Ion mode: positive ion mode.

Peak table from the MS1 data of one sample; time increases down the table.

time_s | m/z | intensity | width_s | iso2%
321 | 141.965 | 4.6e1 | 7 | -
321 | 111.988 | 2.3e1 | 3 | -
321 | 948.477 | 1.7e1 | 6 | -
322 | 393.197 | 8.2e1 | 4 | -
322 | 191.149 | 8.1e1 | 4 | -
322 | 195.142 | 6.3e1 | 4 | -
322 | 801.246 | 6.0e1 | 4 | -
322 | 772.252 | 1.8e1 | 4 | -
322 | 159.968 | 1.0e1 | 3 | -
323 | 837.220 | 1.4e1 | 5 | -
323 | 171.999 | 1.2e1 | 5 | -
324 | 835.273 | 6.2e1 | 4 | -
324 | 130.972 | 5.9e1 | 10 | -
324 | 156.967 | 1.1e1 | 4 | -
325 | 112.959 | 1.4e1 | 5 | -
325 | 128.953 | 4.9e1 | 7 | -
325 | 100.510 | 1.3e1 | 4 | -
326 | 684.206 | 4.3e1 | 4 | -
326 | 186.967 | 3.6e1 | 5 | -
326 | 149.954 | 8.1e0 | 4 | -
326 | 770.178 | 5.1e0 | 4 | -
327 | 128.957 | 6.5e1 | 33 | -
327 | 155.000 | 1.3e1 | 7 | -
327 | 871.238 | 6.1e0 | 5 | -
328 | 659.207 | 6.2e1 | 4 | -
330 | 491.124 | 4.4e1 | 6 | -
330 | 492.134 | 2.0e1 | 4 | -
330 | 686.189 | 1.7e1 | 6 | -
330 | 110.021 | 1.2e1 | 6 | -
331 | 745.217 | 1.0e2 | 5 | -
331 | 691.227 | 7.2e1 | 5 | -
331 | 736.224 | 3.0e1 | 3 | -
331 | 834.229 | 2.7e1 | 6 | -
331 | 649.297 | 1.2e1 | 5 | -
333 | 139.028 | 1.0e1 | 6 | -
333 | 517.168 | 2.3e1 | 4 | -
333 | 127.040 | 1.2e1 | 5 | -
334 | 715.215 | 9.5e1 | 5 | -
334 | 433.239 | 5.1e1 | 4 | -
334 | 557.179 | 6.8e1 | 3 | -
